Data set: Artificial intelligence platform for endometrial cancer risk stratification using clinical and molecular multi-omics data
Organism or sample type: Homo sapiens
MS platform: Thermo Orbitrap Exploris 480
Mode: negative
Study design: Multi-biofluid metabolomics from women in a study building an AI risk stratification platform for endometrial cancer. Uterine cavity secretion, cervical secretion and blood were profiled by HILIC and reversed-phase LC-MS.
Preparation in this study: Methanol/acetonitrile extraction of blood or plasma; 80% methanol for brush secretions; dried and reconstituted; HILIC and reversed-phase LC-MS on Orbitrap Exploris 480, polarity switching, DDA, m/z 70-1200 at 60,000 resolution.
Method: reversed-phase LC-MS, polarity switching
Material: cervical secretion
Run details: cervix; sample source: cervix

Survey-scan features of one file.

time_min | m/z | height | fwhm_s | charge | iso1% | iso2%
8.44 | 271.228 | 1.6e6 | 3 | 1 | 18 | -
8.44 | 231.943 | 4.1e5 | 48 | - | - | -
8.44 | 450.262 | 3.2e5 | 4 | - | - | -
8.44 | 403.264 | 3.1e5 | 5 | - | - | -
8.44 | 249.186 | 3.1e5 | 5 | - | - | -
8.45 | 530.288 | 1.9e6 | 3 | 1 | 31 | -
8.45 | 502.294 | 1.6e6 | 4 | 1 | 30 | -
8.45 | 96.960 | 1.6e6 | 13 | - | - | -
8.45 | 347.171 | 1.3e6 | 3 | - | - | -
8.45 | 217.072 | 8.5e5 | 3 | - | - | -
8.45 | 679.393 | 7.5e5 | 3 | - | - | -
8.45 | 289.217 | 7.0e5 | 3 | - | - | -
8.45 | 578.346 | 7.0e5 | 4 | 1 | 44 | -
8.45 | 211.170 | 6.7e5 | 13 | - | - | -
8.45 | 285.135 | 6.2e5 | 4 | - | - | -
8.45 | 652.382 | 3.6e5 | 3 | - | - | -
8.45 | 539.406 | 2.8e5 | 5 | - | - | -
8.46 | 347.259 | 9.5e5 | 3 | - | - | -
8.46 | 526.294 | 7.3e5 | 4 | - | - | -
8.46 | 206.851 | 6.8e5 | 51 | - | - | -
8.46 | 715.511 | 5.3e5 | 21 | 1 | 45 | -
8.46 | 793.558 | 3.2e5 | 10 | - | - | -
8.46 | 305.248 | 3.0e5 | 3 | - | - | -
8.48 | 339.254 | 8.7e5 | 7 | - | - | -
8.48 | 826.559 | 6.2e5 | 33 | 1 | 47 | -
8.48 | 381.262 | 4.2e5 | 3 | - | - | -
8.48 | 439.342 | 3.9e5 | 4 | - | - | -
8.48 | 180.034 | 2.9e5 | 4 | - | - | -
8.49 | 489.358 | 1.2e6 | 3 | 1 | 27 | -
8.49 | 431.317 | 8.2e5 | 3 | - | - | -
8.49 | 365.233 | 7.0e5 | 3 | - | - | -
8.49 | 356.244 | 5.2e5 | 5 | - | - | -
8.49 | 220.147 | 5.0e5 | 8 | - | - | -
8.49 | 461.327 | 4.2e5 | 10 | - | - | -
8.49 | 819.547 | 3.5e5 | 3 | - | - | -
8.49 | 351.254 | 3.1e5 | 21 | - | - | -
8.50 | 337.133 | 2.5e6 | 3 | - | - | -
8.50 | 284.148 | 2.2e6 | 3 | - | - | -
8.50 | 309.153 | 2.1e6 | 14 | 1 | 19 | -
8.50 | 267.158 | 1.8e6 | 4 | - | - | -
